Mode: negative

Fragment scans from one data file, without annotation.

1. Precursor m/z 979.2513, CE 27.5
large: 313.0352 328.0586 343.0820 685.1559 979.2502 | medium: 285.0403 327.0511 344.0853 686.1586 | small: 270.0169 314.0388

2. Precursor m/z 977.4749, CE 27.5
large: 87.0075 121.0285 147.0443 211.1335 977.4752 | medium: 91.0541 119.0492 122.0365 130.9977 149.0236 218.0217 254.0428 293.2124 959.4625 | small: 93.0335 105.0335 123.0443 137.0235 145.0286 148.0524 163.0392 164.0470 183.1383 191.0344 192.0420 195.1383 217.0137 917.4526

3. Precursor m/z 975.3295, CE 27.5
large: 133.0286 239.1075 | medium: 240.1108

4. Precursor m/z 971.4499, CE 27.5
large: 71.0126 163.0756 619.3853 637.3962 661.3950 679.4061 | medium: 73.0281 85.0282 87.0075 89.0232 101.0232 113.0233 125.0235 475.3422 620.3861 638.4007 680.4083 721.4174 763.4274 781.4389 823.4489 841.4575 | small: 95.0129 150.0678 164.0788

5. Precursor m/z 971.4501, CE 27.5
large: 71.0126 85.0283 113.0234 163.0756 619.3852 637.3956 661.3959 679.4064 | medium: 73.0282 83.0127 87.0076 89.0232 95.0127 101.0232 125.0234 475.3424 620.3892 638.4002 662.4005 680.4080 721.4160 763.4261 781.4393 823.4466 841.4571 | small: 119.0339 164.0785 799.4529

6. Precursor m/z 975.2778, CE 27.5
large: 152.0107 191.0555 229.0866 351.1086 623.1619 | medium: 87.0075 108.0205 134.0363 175.0758 200.0477 201.0915 219.1020 273.0772 313.0356 333.0977 343.0821 352.1128 447.1143 624.1647 681.1801 | small: 85.0283 130.9978 146.0364 203.0712 217.0865 227.1070

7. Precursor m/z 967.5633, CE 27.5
large: 293.2122 | medium: 71.0126 89.0232 195.1384 223.1335 275.2017 294.2156 397.1349 415.1456 | small: 101.0233

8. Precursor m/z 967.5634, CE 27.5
large: 71.0126 89.0232 277.2171 291.1965 397.1349 415.1455 | medium: 85.0282 87.0075 101.0232 113.0234 119.0340 125.0234 165.1277 179.0553 235.0822 247.2068 398.1377 | small: 161.0446 278.2209 305.0878

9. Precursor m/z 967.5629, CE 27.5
large: 71.0126 197.1177 277.2173 291.1968 309.2071 397.1350 | medium: 85.0282 87.0076 89.0232 97.0283 101.0232 111.0804 113.0233 119.0339 125.0234 179.0552 211.1333 235.0819 310.2101 415.1454 | small: 278.2205 379.1244

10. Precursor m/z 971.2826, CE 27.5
large: 201.0915 227.1073 333.0979 | medium: 147.0442 172.0521 173.0600 187.0757 204.0787 215.0708 216.0786 245.1180 289.1082 334.1013 | small: 159.0444 197.0601 201.0553

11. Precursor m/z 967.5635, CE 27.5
large: 71.0126 89.0232 101.0233 171.1019 211.1334 277.2172 291.1967 397.1351 | medium: 85.0281 87.0074 97.0285 113.0234 119.0337 125.0234 161.0447 179.0555 235.0824 278.2204 379.1245 415.1455 675.3593 | small: 73.0281 125.0959 185.1181 209.1172 292.1996 309.2082 398.1386

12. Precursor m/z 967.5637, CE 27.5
large: 71.0125 197.1177 277.2172 291.1967 309.2071 397.1349 | medium: 85.0282 87.0075 89.0232 101.0232 111.0803 113.0233 125.0233 179.0553 211.1336 235.0822 310.2105 415.1459 | small: 97.0283 119.0339 161.0446 278.2207 379.1245

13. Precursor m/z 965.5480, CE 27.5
large: 277.2172 289.1809 397.1348 | medium: 71.0125 89.0232 101.0232 109.0648 113.0233 119.0339 125.0234 235.0817 290.1843 415.1455 | small: 85.0282 87.0075 179.0554 278.2202 307.1910 379.1242

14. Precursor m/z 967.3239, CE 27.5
large: 447.1659 | medium: 87.0076 135.0442 147.0442 173.0600 199.0759 201.0915 215.0710 225.0915 243.1026 271.0976 448.1691 | small: 101.0232 109.0285 187.0758 214.0627 244.1093 475.1612

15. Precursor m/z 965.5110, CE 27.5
large: 71.0125 965.5111 | medium: 73.0282 75.0075 85.0282 87.0075 99.0076 113.0234 131.0340 | small: 68.9969 69.0331 72.9919 83.0126 85.9997 87.0440 89.0231 95.0126 101.0231 103.0390 115.0390 143.0340 145.0496 147.0443 205.0708 509.3611 511.3791 625.4102 947.5035

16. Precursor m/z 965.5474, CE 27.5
large: 277.2172 289.1809 397.1349 | medium: 71.0126 89.0232 101.0232 109.0648 113.0232 290.1847 307.1913 415.1455 | small: 125.0234 179.0552 235.0820 245.1908 379.1250

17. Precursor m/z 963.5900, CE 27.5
large: 171.1018 255.2327 327.2176 397.1350 | medium: 71.0126 85.0282 89.0232 101.0232 113.0233 125.0233 211.1335 229.1442 309.2075 328.2212 415.1457 653.3770 707.3484 | small: 87.0075 119.0339 235.0818

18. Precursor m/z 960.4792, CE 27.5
large: 137.0234 147.0443 148.0521 192.0421 960.4707 | medium: 71.0126 87.0075 88.9868 95.0490 105.0336 119.0490 121.0283 138.0268 139.0390 149.0556 191.0342 193.0465 207.0288 211.1333 217.0132 218.0208 223.1331 236.0327 293.2122 294.2144 916.4798 | small: 145.0282 224.0320

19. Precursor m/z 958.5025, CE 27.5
large: 895.5057 896.5096 | medium: 71.0125 73.0282 75.0075 85.0283 87.0075 99.0076 113.0233 | small: 131.0340

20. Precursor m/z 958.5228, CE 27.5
large: 255.2335 348.7397 447.9953 503.6645 507.7462 576.4068

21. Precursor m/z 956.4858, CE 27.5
large: 71.0125 893.4904 894.4929 | medium: 73.0281 75.0075 85.0282 87.0075 99.0076 113.0233 131.0340 | small: 143.0338

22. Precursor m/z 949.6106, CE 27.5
large: 255.2328 295.2278 397.1350 | medium: 71.0126 89.0232 101.0232 113.0233 125.0234 195.1385 235.0817 277.2173 296.2312 415.1458 | small: 87.0075 398.1380 653.3762

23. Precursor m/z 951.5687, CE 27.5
large: 277.2173 293.2122 397.1350 | medium: 71.0125 89.0232 101.0232 113.0233 195.1383 223.1337 275.2015 294.2154 415.1453 | small: 85.0282 87.0074 125.0235 179.0554 235.0818

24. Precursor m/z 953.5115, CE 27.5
large: 71.0125 85.0282 953.5124 | medium: 73.0282 75.0074 83.0126 87.0075 89.0233 99.0076 113.0234 131.0340 | small: 68.9968 72.9919 85.9996 87.0441 95.0125 101.0231 115.0390 121.0283 134.0362 137.0233 143.0337 147.0442 149.0598 193.0499 205.0699 497.3637 935.4979

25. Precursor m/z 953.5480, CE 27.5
large: 71.0126 85.0283 953.5480 | medium: 73.0283 75.0075 87.0076 99.0076 113.0233 116.9274 143.0344 | small: 68.9968 69.0331 72.9920 83.0125 85.9999 87.0438 89.0232 95.0127 101.0232 115.0392 131.0340 157.0137 205.0710 209.1180 255.2330 397.1346 497.3989 935.5455

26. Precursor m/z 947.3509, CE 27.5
large: 947.3497 | medium: 313.0357 | small: 70.0998 70.1039 78.9579 147.0439 198.0313 201.0182 209.1172 213.0186 214.0267 226.0274 242.0219 254.0210 255.0291 269.0096 270.0166 279.2317 284.0325 285.0400 298.0118 299.0566 312.0271 314.0400 327.0515 328.0576 342.0734 343.0826

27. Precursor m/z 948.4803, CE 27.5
large: 71.0128 87.0076 88.9868 123.0440 181.0495 209.1178 277.2174 283.1337 301.1440 886.4659 904.4811 | medium: 89.0232 96.9587 101.0237 141.8753 159.0439 162.0308 175.0392 211.1325 227.8221 292.0296 299.1285 300.1321 311.1268 315.6916 525.0984 718.1977 868.4595

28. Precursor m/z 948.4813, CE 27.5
large: 71.0125 89.0231 101.0233 209.1176 255.2325 256.2364 293.2121 397.1346 398.1372 415.1454 948.4799 | medium: 69.9508 69.9548 73.0285 78.9577 85.0284 87.0077 97.0284 113.0233 113.0962 123.0444 125.0238 235.0817 277.2166 278.2211 283.1338 294.2163 416.1469

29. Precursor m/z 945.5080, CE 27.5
large: 209.1177 277.2173 397.1351 | medium: 71.0126 89.0231 101.0234 113.0231 125.0233 210.1208 227.1290 278.2198 379.1237 415.1450 | small: 72.9916 83.0490 87.0073 235.0814

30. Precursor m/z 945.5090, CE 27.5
large: 209.1178 277.2173 397.1355 | medium: 71.0126 87.0076 89.0233 101.0233 113.0235 125.0237 147.0446 227.1287 278.2212 297.1496 341.1765 379.1248 415.1446 901.4819 | small: 78.9578 83.0490 210.1205 298.1521 342.1785 927.4574

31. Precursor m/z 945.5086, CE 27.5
large: 209.1178 277.2174 397.1348 | medium: 71.0126 89.0232 101.0232 113.0234 147.0447 173.0597 210.1214 227.1283 278.2205 297.1485 298.1535 341.1756 342.1787 379.1248 415.1451 901.4890 927.4647 | small: 83.0490 125.0236 235.0818 323.1666 324.1683

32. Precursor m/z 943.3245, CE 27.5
large: 147.0441 159.0443 161.0598 173.0600 277.0504 279.0664 297.0767 312.0999 323.0571 327.1234 338.0796 353.1028 371.1131 397.0921 423.0726 925.3103 943.3246 | medium: 99.0073 121.0284 137.0233 160.0526 187.0390 251.0717 295.0609 305.0472 333.0990 337.0696 351.1084

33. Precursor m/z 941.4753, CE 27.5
large: 71.0126 83.0490 85.0282 99.0076 941.4795 | medium: 73.0282 75.0075 87.0075 113.0234 131.0339 487.3429 | small: 83.0126 89.0233 95.0127 101.0234 108.0207 115.0391 143.0340 152.0108 159.0446 163.0391 172.0522 193.0503 201.0912 215.0706 245.0822 645.3644 909.3320

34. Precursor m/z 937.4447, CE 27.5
large: 71.0125 85.0282 937.4430 | medium: 73.0282 75.0074 87.0075 97.0283 99.0076 113.0233 131.0340 | small: 68.9967 69.0333 72.9918 83.0127 87.0438 89.0231 95.0128 101.0235 115.0389 137.0233 143.0337 147.0440 341.1753 437.3066 439.3213 597.3437 641.3347 919.4243

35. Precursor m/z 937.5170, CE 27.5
large: 71.0125 85.0282 937.5182 | medium: 73.0282 75.0075 87.0075 99.0076 113.0233 131.0340 | small: 68.9968 72.9917 83.0126 85.9997 87.0440 89.0232 95.0127 101.0232 103.0389 115.0392 137.0233 143.0341 147.0442 205.0715 481.3698 919.5048

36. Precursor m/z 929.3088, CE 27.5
large: 87.0075 254.0429 351.1082 | medium: 107.0490 121.0284 122.0365 130.9976 147.0442 191.1069 352.1117 | small: 134.0363 137.0233 148.0524 163.0391 191.0342

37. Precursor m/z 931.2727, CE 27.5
large: 134.0363 267.0715 443.1193 | medium: 71.0125 75.0075 85.0282 113.0233 193.0500 249.0614 444.1220

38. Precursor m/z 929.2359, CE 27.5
large: 159.0443 161.0598 173.0601 251.0714 277.0509 279.0662 297.0766 312.1001 323.0562 327.1237 338.0791 353.1030 371.1132 397.0925 423.0724 867.2355 885.2441 | medium: 121.0285 137.0234 138.0314 147.0444 160.0520 295.0611 305.0456 322.0476 337.0708 841.2567 843.2355

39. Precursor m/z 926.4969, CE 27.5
large: 71.0126 78.9578 87.0075 147.0440 152.9947 209.1178 227.1277 241.2315 243.8431 256.2365 317.9640 363.0668 473.1371 597.1355

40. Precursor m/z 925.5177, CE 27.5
large: 71.0125 925.5167 | medium: 73.0282 75.0075 85.0282 87.0075 89.0232 99.0076 101.0232 113.0233 131.0340 143.0340 | small: 68.9968 69.0334 72.9918 83.0126 85.9996 87.0440 95.0126 103.0391 115.0389 119.0338 163.0607 205.0714 439.3586 509.3998 907.5051

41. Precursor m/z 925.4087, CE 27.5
large: 147.0442 162.0676 209.1178 257.1545 313.1809 925.4014 | medium: 71.0125 85.0282 87.0076 146.0363 148.0520 149.0604 159.0443 161.0603 174.0316 175.0756 191.0340 211.1336 297.1499 323.1650 331.1920 339.1596 341.1761 357.1702 849.3870 875.3726 893.3773 907.3889

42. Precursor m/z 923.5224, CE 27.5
large: 209.1178 255.2327 397.1350 | medium: 71.0126 89.0232 101.0233 113.0233 125.0235 210.1214 227.1285 235.0815 256.2364 379.1245 415.1464 653.3752 | small: 87.0076 97.0282

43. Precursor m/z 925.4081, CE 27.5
large: 147.0443 173.0600 209.1178 297.1497 323.1652 341.1758 849.3911 925.4047 | medium: 71.0126 87.0076 137.0234 148.0523 159.0443 161.0598 172.0520 174.0679 187.0393 189.0548 197.0603 201.0551 215.0708 216.0786 285.1499 311.1280 315.1602 359.1865 875.3716 893.3827

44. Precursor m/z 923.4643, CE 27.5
large: 71.0125 923.4644 | medium: 73.0282 75.0074 85.0282 87.0075 99.0076 113.0233 583.3640 627.3530 | small: 68.9968 72.9919 83.0126 85.9997 87.0439 89.0232 95.0126 101.0233 115.0389 131.0340 143.0341 467.3177 469.3331 537.3582 551.3351 715.4111 861.4617 905.4564

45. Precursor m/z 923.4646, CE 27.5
large: 71.0126 85.0283 923.4657 | medium: 73.0282 75.0075 83.0490 87.0075 99.0076 113.0234 131.0341 143.0341 879.4747 | small: 68.9970 72.9919 83.0125 85.9997 87.0439 89.0232 95.0128 101.0231 115.0388 116.9272 146.0365 147.0443 205.0711 209.1182 405.3157 423.3270

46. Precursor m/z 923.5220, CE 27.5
large: 71.0125 209.1177 255.2330 397.1353 | medium: 78.9578 80.9638 83.0487 85.0282 87.0075 89.0231 96.9587 101.0232 119.0337 125.0230 171.1014 210.1205 227.1284 244.1884 281.2493 379.1247 415.1452 | small: 113.0233 116.9271 163.1116 201.1107 235.0829 398.1398 559.4024

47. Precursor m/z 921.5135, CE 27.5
large: 71.0126 85.0283 99.0076 207.1021 225.1127 255.2328 861.4852 921.5205 | medium: 73.0282 75.0074 87.0074 89.0232 97.0282 101.0232 113.0233 125.0959 131.0341 163.1119 181.1226 243.1237 397.1347 605.2455 862.4874 | small: 83.0126 95.0128 125.0231 143.0339 623.2578

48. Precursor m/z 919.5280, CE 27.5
large: 71.0125 116.9273 223.1336 255.2327 397.1352 | medium: 85.0285 87.0074 89.0233 101.0233 113.0233 119.0338 125.0238 195.1388 205.1236 256.2363 379.1232 415.1453 603.2623 621.2729 653.3781 859.5040 | small: 69.0329 167.1054 235.0834 512.1488

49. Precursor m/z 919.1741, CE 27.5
large: 119.0493 161.0236 177.0185 189.0185 343.0827 519.0927 531.0929 | medium: 71.0125 87.0074 133.0287 134.0365 145.0283 147.0440 163.0393 193.0499 285.0403 299.0562 313.0360 328.0583 342.0745 359.0759 532.0964 535.1174 575.0826 875.1844 | small: 137.0233 149.0596 503.0962

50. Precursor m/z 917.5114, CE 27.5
large: 209.1178 277.2173 397.1346 | medium: 71.0126 83.0490 89.0233 101.0232 113.0232 210.1214 227.1281 278.2203 379.1237 415.1487 | small: 85.0281 87.0075 96.9589 125.0233

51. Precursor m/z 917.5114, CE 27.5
large: 209.1178 277.2173 397.1346 | medium: 71.0126 83.0490 89.0233 101.0232 113.0232 210.1214 227.1281 278.2203 379.1237 415.1487 | small: 85.0281 87.0075 96.9589 125.0233
